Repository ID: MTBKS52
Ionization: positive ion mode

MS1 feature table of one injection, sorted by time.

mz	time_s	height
410.767	1085	3.1e1
408.770	1085	2.3e1
304.890	1085	2.0e1
262.851	1085	1.4e1
134.473	1085	1.4e1
332.890	1085	1.1e1
533.662	1085	1.1e1
206.428	1085	1.1e1
105.960	1085	1.0e1
138.970	1085	1.5e1
230.887	1086	1.8e1
396.770	1086	1.1e1
310.847	1086	4.5e1
363.793	1086	2.9e1
112.015	1086	2.1e1
309.841	1086	1.5e1
136.458	1086	1.1e1
104.954	1086	9.1e0
159.965	1087	6.9e1
117.960	1087	1.3e1
276.898	1088	2.3e1
195.915	1088	1.6e1
115.967	1088	4.1e1
211.920	1088	9.1e0
112.957	1089	4.5e1
410.771	1089	2.5e1
100.504	1089	1.8e1
338.845	1090	4.1e1
153.953	1090	1.2e1
166.447	1090	9.5e0
141.003	1091	9.1e0
142.958	1091	6.1e1
143.960	1092	4.0e1
210.925	1092	1.6e1
304.899	1092	1.2e1
398.745	1092	1.1e1
108.962	1092	1.1e1
242.881	1092	9.1e0
143.957	1092	4.3e1
406.785	1092	8.1e0
165.447	1093	2.4e1
115.964	1094	4.1e1
414.746	1094	3.7e1
131.970	1094	1.6e1
184.977	1094	1.5e1
144.933	1094	1.5e1
139.963	1095	5.3e1
334.863	1095	2.2e1
182.976	1097	4.8e1
310.846	1097	2.7e1
137.960	1098	8.4e0
111.969	1098	3.3e1
241.880	1099	1.8e1
146.943	1099	9.1e0
145.936	1100	3.9e1
153.938	1100	1.3e1
276.896	1100	1.3e1
310.841	1101	2.6e1
126.957	1101	9.5e0
160.962	1101	9.1e0
142.960	1101	4.7e1
111.019	1101	1.6e1
108.959	1101	8.2e0
144.938	1102	1.3e1
140.946	1102	9.1e0
156.967	1103	1.4e1
117.937	1103	2.9e1
154.980	1103	2.8e1
115.964	1103	2.6e1
100.508	1103	9.1e0
118.939	1104	2.5e1
236.944	1104	1.0e1
143.960	1105	3.6e1
112.012	1105	9.1e0
100.933	1105	8.4e0
149.957	1106	1.3e1
130.964	1106	6.5e1
118.946	1106	2.9e1
234.940	1106	2.3e1
111.015	1106	1.0e1
131.926	1107	8.1e0
145.930	1108	4.2e1
112.956	1110	1.2e1
338.846	1111	2.3e1
107.947	1112	1.1e1
118.942	1112	3.4e1
131.971	1112	1.0e1
193.922	1113	3.4e1
276.890	1114	1.2e1
159.965	1114	2.9e1
241.871	1115	9.1e0
139.960	1116	3.2e1
107.951	1116	1.3e1
275.884	1116	1.1e1
156.963	1116	1.1e1
114.964	1117	2.1e1
146.936	1118	2.2e1
263.860	1118	2.1e1
338.849	1118	1.7e1
142.959	1119	3.4e1
139.964	1120	3.0e1
193.921	1121	3.2e1
114.970	1121	2.0e1
154.975	1121	1.6e1
338.836	1121	1.4e1
408.777	1122	1.4e1
118.944	1123	4.3e1
258.879	1125	3.0e1
310.844	1126	8.5e0
128.949	1127	5.7e1
143.959	1127	3.9e1
118.942	1128	4.2e1
146.934	1128	1.9e1
154.968	1129	1.2e1
112.958	1130	1.7e1
156.966	1130	9.1e0
142.959	1131	2.4e1
163.938	1131	1.0e1
107.949	1132	1.6e1
159.964	1133	1.6e1
139.959	1134	2.2e1
145.925	1135	2.8e1
117.934	1135	3.9e1
186.958	1136	3.2e1
241.890	1136	1.0e1
128.949	1138	4.5e1
143.960	1138	3.2e1
142.963	1138	2.3e1
193.924	1139	1.8e1
146.937	1139	2.0e1
100.928	1140	1.0e1
246.861	1141	1.2e1
112.955	1141	1.0e1
107.952	1142	1.8e1
130.964	1142	3.8e1
111.973	1143	9.1e0
114.967	1143	1.1e1
118.939	1145	3.8e1
146.931	1148	1.7e1
107.947	1149	1.7e1
135.945	1150	2.7e1
111.971	1151	9.1e0
163.937	1151	1.5e1
130.965	1152	3.7e1
112.958	1152	9.9e0
100.930	1154	1.2e1
139.961	1155	1.5e1
159.960	1156	1.4e1
100.933	1157	1.4e1
156.969	1157	9.0e0
186.960	1158	3.3e1
107.950	1160	1.4e1
149.040	1160	1.1e1
101.963	1160	9.1e0
145.932	1161	4.0e1
142.962	1161	2.0e1
135.943	1163	2.6e1
163.939	1164	1.5e1
130.969	1165	3.3e1
100.927	1165	9.1e0
